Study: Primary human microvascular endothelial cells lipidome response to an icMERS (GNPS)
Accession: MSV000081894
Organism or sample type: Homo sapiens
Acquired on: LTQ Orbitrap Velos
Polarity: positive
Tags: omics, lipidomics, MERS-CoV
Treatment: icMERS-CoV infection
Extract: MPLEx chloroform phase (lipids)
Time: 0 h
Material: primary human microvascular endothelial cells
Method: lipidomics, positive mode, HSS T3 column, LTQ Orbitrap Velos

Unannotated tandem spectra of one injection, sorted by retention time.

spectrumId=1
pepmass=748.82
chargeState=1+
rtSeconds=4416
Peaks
184.0724,999; 356.3870,621; 748.8242,379; 300.3247,338; 272.2937,249;
338.3760,111; 730.8109,106; 282.3147,101; 328.3548,97; 268.2975,96;
244.2620,87; 296.3298,85; 124.9990,54; 111.1165,47; 185.0769,41;
123.1163,38; 408.4191,35; 97.1004,34; 352.3914,34

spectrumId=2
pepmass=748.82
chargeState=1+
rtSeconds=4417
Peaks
731.8503,999; 356.4007,256; 730.9229,252; 426.5222,119; 364.3618,63;
184.0698,51; 713.8389,40; 607.6753,31

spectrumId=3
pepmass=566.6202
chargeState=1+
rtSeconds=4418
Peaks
282.3145,999; 436.4858,169; 566.6195,158; 478.5330,69; 300.3250,57;
272.2941,52; 286.3091,44

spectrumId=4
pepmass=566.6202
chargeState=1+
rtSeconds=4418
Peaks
300.3634,999; 244.3011,168; 548.5995,153; 454.5487,148; 520.6589,146;
366.4247,117; 522.8021,110; 510.6740,77; 160.2108,72; 437.3778,72;
356.4315,66; 479.4358,61; 549.6046,59; 283.2518,57; 398.4612,49

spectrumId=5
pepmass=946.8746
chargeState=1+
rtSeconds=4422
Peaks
647.6160,999; 645.6403,633; 619.6055,388; 591.5717,302; 673.6743,254;
929.9597,219; 687.6733,208; 675.6777,156; 633.5952,143; 661.6328,135;
605.5765,132; 649.6598,130; 659.6494,123; 577.5472,120; 563.5129,111;
929.3067,73; 549.5104,63; 701.6919,60; 617.6017,52; 883.9554,48;
631.6207,42; 603.5302,42; 648.3370,34

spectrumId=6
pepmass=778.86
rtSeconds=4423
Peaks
761.8628,999; 761.0552,281; 356.4257,98; 392.2631,52; 743.8231,51;
372.3952,43; 371.3651,43

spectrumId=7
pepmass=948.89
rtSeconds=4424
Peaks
647.6326,999; 649.6534,511; 633.6048,151; 675.6963,88; 593.6011,74;
648.6480,60; 931.9985,48

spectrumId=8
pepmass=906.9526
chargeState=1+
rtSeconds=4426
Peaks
605.6393,999; 607.6155,476; 633.6192,280; 889.0688,186; 889.9844,185;
579.6121,165; 577.5558,124; 606.5996,109; 604.9942,107; 635.6700,97;
872.0315,97; 854.0275,73; 551.6107,67; 841.9597,58; 661.7059,47;
549.4947,41; 819.0214,41; 663.7018,38; 823.9577,35; 843.9638,34

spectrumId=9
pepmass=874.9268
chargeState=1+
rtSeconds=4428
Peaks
839.9505,999; 857.9965,260; 857.1481,151; 821.9699,124; 575.5472,47;
800.9487,38; 601.6363,32

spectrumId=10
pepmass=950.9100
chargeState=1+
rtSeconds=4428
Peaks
649.6096,999; 95.0848,105; 109.1006,102; 311.2934,76; 383.3507,72;
123.1162,67; 312.2971,63; 97.1005,61; 648.5971,59; 137.1317,46;
894.7875,41; 111.1161,38; 651.6218,36; 650.6204,35; 249.2573,32

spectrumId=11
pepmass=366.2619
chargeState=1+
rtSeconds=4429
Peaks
197.0588,999; 366.2635,371; 173.8902,147; 254.7228,134; 288.3537,126;
112.9380,122; 260.7701,121; 351.1283,119; 130.8637,114; 227.9210,108;
240.0413,106; 96.8968,105

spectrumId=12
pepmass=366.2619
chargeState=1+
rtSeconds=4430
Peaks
348.2230,999; 349.2541,773; 309.0738,636; 311.2560,333; 331.4126,221;
254.9460,194; 340.2472,187; 170.1753,161; 284.2581,154; 196.0143,147;
321.3734,146; 212.1500,140; 122.9940,136; 308.2156,134; 200.1579,126;
111.0932,114; 279.1820,105; 249.2537,100; 320.3613,97; 274.2865,93;
282.2894,91; 226.2887,78; 138.0115,76; 261.3067,75; 204.0461,73;
338.1748,64; 159.2094,63; 211.2266,60

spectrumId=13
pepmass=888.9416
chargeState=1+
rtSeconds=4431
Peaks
871.8846,999; 870.9907,599; 853.9029,534; 325.2240,65; 852.9316,64;
835.9886,53; 604.6675,52; 367.3039,49; 869.9419,49; 353.4344,40;
381.3347,39; 829.0054,37; 409.3783,37; 297.2608,36; 311.2572,34;
241.2461,33; 255.1688,32; 577.7571,32; 602.6725,31; 479.4629,31;
605.6162,31; 423.3227,31

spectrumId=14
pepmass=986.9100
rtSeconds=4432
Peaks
687.7366,999; 659.6821,659; 631.6632,500; 969.9875,399; 603.6191,328;
715.7665,217; 577.5997,64; 713.7532,64; 575.5874,33

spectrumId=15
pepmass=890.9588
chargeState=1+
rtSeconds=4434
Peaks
874.0104,999; 856.0366,662; 873.0045,409; 837.9861,183; 591.6598,139;
617.6400,100; 815.9595,62; 619.6689,45; 603.5381,40; 812.0871,33;
815.0543,33; 565.5751,32; 577.6706,30

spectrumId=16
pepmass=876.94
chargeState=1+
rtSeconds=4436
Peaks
841.9628,999; 577.5429,546; 860.0468,521; 603.6000,253; 859.2368,173;
824.1091,145; 605.6584,70; 575.6952,44; 549.6523,41; 840.5455,36;
579.5821,34; 820.9187,33; 300.3762,31; 631.7649,30

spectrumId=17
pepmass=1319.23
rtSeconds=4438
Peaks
694.7391,999; 1301.5140,667; 692.7320,607; 708.7607,540; 667.0073,290;
695.7300,275; 693.7480,251; 1300.8718,232; 736.9003,149; 630.7538,132;
680.7806,129; 1231.5483,128; 690.8326,123; 1314.0354,112; 1093.3531,112;
1302.3779,97; 756.8945,94; 706.6637,82; 1235.2648,82; 1148.5201,81;
1151.3905,80; 647.0379,66; 1189.4495,60; 1287.8732,60; 784.9608,57;
698.6942,57; 678.7302,56; 1275.6456,55

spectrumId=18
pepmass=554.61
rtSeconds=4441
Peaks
554.6125,999; 357.3904,156; 358.3938,131; 356.3872,48; 283.3172,42;
535.6006,34; 297.3327,26; 284.3213,21; 296.3318,17; 282.3157,17;
522.5840,17; 536.6060,8; 275.2776,7; 254.2810,7; 338.9960,7;
114.9372,6; 204.2242,6; 162.8198,6; 151.9368,6

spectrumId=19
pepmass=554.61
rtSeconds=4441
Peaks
358.4234,999; 359.0720,38

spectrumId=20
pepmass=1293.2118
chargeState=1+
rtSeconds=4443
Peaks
1276.3583,999; 1042.8582,631; 666.7482,613; 1041.7721,585; 667.5976,493;
1040.8344,412; 1258.2839,305; 681.6564,227; 845.5538,209; 692.7285,207;
638.7004,206; 1059.5114,201; 1084.0529,192; 1250.4363,177; 924.0058,153;
1277.6371,149; 871.9352,144; 1220.0154,138; 1172.3295,135; 1039.7040,133;
653.6795,132; 1251.5448,128; 1175.8667,128; 680.7230,127; 1248.4771,123;
1153.6573,123; 1058.5842,119; 1082.0142,114

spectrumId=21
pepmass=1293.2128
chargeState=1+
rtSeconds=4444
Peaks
1275.5293,999; 666.7098,753; 1041.7906,408; 1257.4515,301; 787.4778,254;
694.7381,220; 1276.3606,197; 1084.0488,187; 1039.9824,158; 1181.1669,157;
1234.3855,150; 1235.2896,142; 1116.0553,136; 1284.4624,117; 1264.3394,116;
1082.0659,115; 1247.5271,103; 946.6600,96; 680.7085,93; 1221.5055,89;
1059.9976,88; 1196.1774,86; 952.6761,82; 744.5423,78; 1175.3000,78;
486.5421,76; 1109.3868,76; 692.8153,69

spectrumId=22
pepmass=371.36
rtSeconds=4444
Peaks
244.2250,999; 245.2492,831; 289.3148,808; 259.3208,700; 261.3122,700;
234.2837,677; 204.2074,627; 162.1676,623; 288.2948,576; 258.2525,571;
136.1424,553; 161.1407,540; 216.2186,525; 235.2856,504; 135.1272,479;
148.1438,448; 205.2182,426; 190.1841,422; 217.1843,418; 230.2264,409;
176.1749,386; 150.1433,374; 203.2274,373; 163.2021,342; 219.2075,339;
218.2220,329; 274.2660,328; 189.1739,315

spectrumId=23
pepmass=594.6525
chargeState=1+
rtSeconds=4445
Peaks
272.3020,999; 300.3430,209; 356.4116,110; 338.4062,95; 340.4161,70;
352.4154,37; 282.3000,36

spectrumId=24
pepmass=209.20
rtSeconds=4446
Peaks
149.0600,999; 191.0231,917; 167.0361,471; 182.2309,134; 100.1303,31

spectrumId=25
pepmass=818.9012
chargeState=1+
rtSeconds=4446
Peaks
818.9031,999; 562.6270,88; 800.8947,43; 563.6304,37; 534.5964,33;
506.5645,30; 590.6581,28; 801.8982,26; 535.5992,13; 591.6619,13;
507.5678,11; 566.6221,8; 802.8977,7; 564.6347,6; 548.6119,5

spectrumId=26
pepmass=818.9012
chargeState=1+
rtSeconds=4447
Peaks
801.0277,999; 562.7365,452; 802.0299,157; 506.6812,150; 534.6771,147;
590.7349,143

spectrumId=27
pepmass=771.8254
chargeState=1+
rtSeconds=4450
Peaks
753.8618,999; 477.5007,132; 631.7108,128; 701.7766,126; 519.5360,111;
715.7943,108; 589.7390,106; 505.4533,98; 659.8395,97; 687.7494,96;
533.6761,95; 673.7540,94; 617.6809,84; 547.5823,82; 393.3953,81;
603.7133,79; 421.4573,77; 645.7769,71; 449.4535,71; 351.3595,71;
561.5786,70; 491.5220,66; 407.3861,66; 575.6791,66; 463.4563,63;
379.3347,62; 337.3256,61; 365.3842,58

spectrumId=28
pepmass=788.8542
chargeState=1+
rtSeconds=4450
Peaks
184.0726,999; 788.8526,408; 284.2936,52

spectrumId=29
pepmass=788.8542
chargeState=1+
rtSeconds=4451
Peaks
771.9244,999; 770.9716,454; 184.0841,253; 753.9562,163; 603.6294,82;
284.3298,67; 752.8039,53; 772.5667,42; 770.0908,36

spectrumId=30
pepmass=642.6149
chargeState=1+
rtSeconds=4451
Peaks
530.3602,999; 274.0742,623; 211.2672,620; 157.9871,606; 475.9826,548;
453.3909,543; 123.9262,535; 400.0898,522; 98.0047,517

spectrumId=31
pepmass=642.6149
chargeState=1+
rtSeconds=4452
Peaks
625.3934,999; 624.5989,739; 530.5118,291; 268.3091,243; 582.4221,113;
606.7985,108; 328.3578,99; 585.6479,85; 342.2071,84; 584.6183,82;
341.2387,80; 531.3079,80; 474.7614,65; 275.2118,65; 586.8934,64;
626.6549,61; 397.4645,60; 358.4223,60; 340.0873,59; 289.2692,58;
163.1575,56; 189.2452,54; 369.1269,47; 575.8947,45; 457.3053,44;
179.1719,40; 607.5148,40; 429.4142,37

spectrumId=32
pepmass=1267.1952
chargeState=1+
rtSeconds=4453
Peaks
1249.3833,999; 1250.3748,303; 1255.7567,219; 1207.1692,191; 1230.4836,168;
1164.3054,164; 638.5506,159; 1232.3641,157; 1231.3228,153; 664.6234,152;
1221.5262,145; 1012.6834,141; 1204.0763,124; 845.5343,112; 1104.0806,110;
1209.4940,107; 639.8541,82; 1010.9363,79; 1073.3083,78; 1078.2729,74;
1248.5857,74; 1179.2401,72; 1154.8739,72; 1185.6910,70; 867.9719,70;
1049.2738,69; 652.7825,63; 1053.0787,61

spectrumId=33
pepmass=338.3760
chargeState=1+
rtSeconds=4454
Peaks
321.3417,999; 303.3669,484; 320.3153,148; 97.1068,62; 226.2226,44;
237.1194,37

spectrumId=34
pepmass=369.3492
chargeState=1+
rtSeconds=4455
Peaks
369.3500,999; 161.1317,148; 147.1162,141; 135.1163,103; 243.2094,69;
175.1473,68; 109.1006,63; 149.1318,59; 215.1784,54; 259.2410,50;
95.0848,50; 189.1630,49; 257.2249,48; 203.1785,45; 233.2254,44;
123.1162,37; 273.2566,37; 287.2719,36; 121.1005,35; 163.1474,33;
229.1938,32; 201.1629,29; 133.1006,27; 217.1939,25; 97.1005,24;
219.2094,24; 247.2408,23; 205.1940,21

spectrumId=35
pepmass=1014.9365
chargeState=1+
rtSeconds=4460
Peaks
687.7029,999; 715.7338,830; 659.6877,714; 997.9737,402; 603.6021,272;
631.6709,134; 605.5966,36; 713.7969,36; 743.7577,33

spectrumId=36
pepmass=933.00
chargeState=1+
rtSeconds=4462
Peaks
915.9883,999; 897.9647,947; 915.0566,414; 880.1020,273; 633.6332,187;
605.6406,168; 577.6420,116; 659.6249,111; 631.6860,69; 687.7417,58;
858.0245,56; 661.7014,49; 857.2785,45; 869.9893,41; 874.8254,33;
603.8179,33

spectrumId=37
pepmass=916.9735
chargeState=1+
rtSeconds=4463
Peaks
882.0103,999; 900.0178,242; 863.9589,136; 899.1558,117; 881.0977,50;
843.0599,32

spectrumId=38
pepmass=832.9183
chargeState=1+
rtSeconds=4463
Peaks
832.9163,999; 184.0726,293; 576.6416,184; 814.9071,155; 520.5792,138;
590.6567,126; 562.6258,29; 296.3299,27; 548.6109,26; 534.5958,25;
282.3145,25; 352.3925,19; 815.9116,19; 124.9995,17; 580.6340,16;
506.5613,13; 524.5724,13; 618.6868,12; 594.6558,11; 577.6470,11

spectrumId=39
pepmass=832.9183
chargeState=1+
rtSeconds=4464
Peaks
815.9324,999; 814.9391,692; 184.0851,183; 342.4032,92; 576.6810,92;
797.9370,71; 520.6498,71; 590.6647,61; 734.8839,48; 577.7513,42

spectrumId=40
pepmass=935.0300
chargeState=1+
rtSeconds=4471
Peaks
917.1298,999; 900.0576,142; 899.0361,116; 918.1836,91; 916.1855,55

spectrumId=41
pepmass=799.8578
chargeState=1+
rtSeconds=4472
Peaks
781.9042,999; 547.4985,113; 673.8087,95; 687.8727,83; 743.8604,81;
715.9658,81; 561.6067,81; 617.7074,79; 505.5893,77; 631.6746,75;
603.7373,68; 645.7940,66; 659.8519,65; 589.7838,64; 729.9310,62;
519.6675,61; 701.8848,60; 435.4593,59; 449.5165,51; 575.7186,48;
477.5690,48; 407.6741,45; 193.1802,43; 783.0128,43; 491.5744,43;
183.9619,41; 379.4693,35; 393.4676,35

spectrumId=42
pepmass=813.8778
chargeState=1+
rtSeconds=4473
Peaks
795.9078,999; 184.0078,147; 729.8560,144; 715.7880,141; 757.9200,139;
743.8444,139; 645.7654,132; 687.7917,130; 673.8237,128; 701.8655,121;
631.7222,116; 603.6885,112; 547.7305,110; 575.6870,107; 659.7787,106;
589.7379,99; 617.7755,97; 561.6584,91; 533.5748,87; 477.5725,75;
463.5275,65; 755.8982,64; 421.4942,60; 435.5005,58; 449.5012,57;
796.9868,52; 351.3585,49; 393.4258,47

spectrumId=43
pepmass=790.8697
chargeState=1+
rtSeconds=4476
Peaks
773.9257,999; 605.6276,602; 772.9613,327; 592.7421,173; 771.9819,46;
356.4354,36

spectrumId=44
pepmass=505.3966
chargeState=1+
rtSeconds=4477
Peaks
487.4969,999; 488.3688,310; 445.2996,276; 496.7963,208; 253.2788,141;
299.8443,137; 447.4250,130; 393.4611,128; 305.2136,127; 283.3165,120;
221.2066,108; 223.1648,107; 446.1242,107; 411.3784,94; 463.5618,90;
485.1914,87; 319.3673,83; 364.2171,82; 387.1266,78; 367.4228,73;
417.1436,71; 280.2792,69; 111.0657,68; 378.6652,64; 261.2656,60;
277.2838,60; 264.1955,56; 323.3419,54

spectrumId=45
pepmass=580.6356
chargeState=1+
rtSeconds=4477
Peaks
580.6370,999; 426.4653,895; 356.3877,282; 384.4189,191; 282.3147,136;
338.3770,119; 254.2834,90; 492.5487,71; 342.3717,52; 300.3250,42;
562.6270,37; 324.3612,36; 296.3303,32

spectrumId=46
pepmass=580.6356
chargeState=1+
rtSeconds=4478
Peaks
426.4894,999; 356.4298,267; 384.4409,225; 492.5991,82; 282.3143,64;
562.6456,57; 338.4096,55; 300.3533,40; 254.3050,35

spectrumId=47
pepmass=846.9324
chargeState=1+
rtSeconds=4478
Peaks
846.9337,999; 590.6580,77; 534.5958,40; 828.9252,38; 591.6618,32;
829.9275,24; 535.5990,15; 594.6523,6; 562.6279,6; 830.9329,5

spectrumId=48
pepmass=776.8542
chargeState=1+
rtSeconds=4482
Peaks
759.8840,999; 758.9882,191; 356.3794,38

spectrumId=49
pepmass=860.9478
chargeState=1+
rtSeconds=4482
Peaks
184.0725,999; 124.9991,73; 300.3242,52; 97.1005,52; 185.0769,40;
352.3564,40; 111.1168,39; 650.7133,37; 109.1004,34; 842.9112,32

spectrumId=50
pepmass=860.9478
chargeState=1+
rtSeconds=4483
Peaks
843.8114,999; 842.4052,68; 370.4053,45

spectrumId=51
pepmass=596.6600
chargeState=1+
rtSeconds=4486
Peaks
357.4726,999; 358.4376,703; 356.5150,368
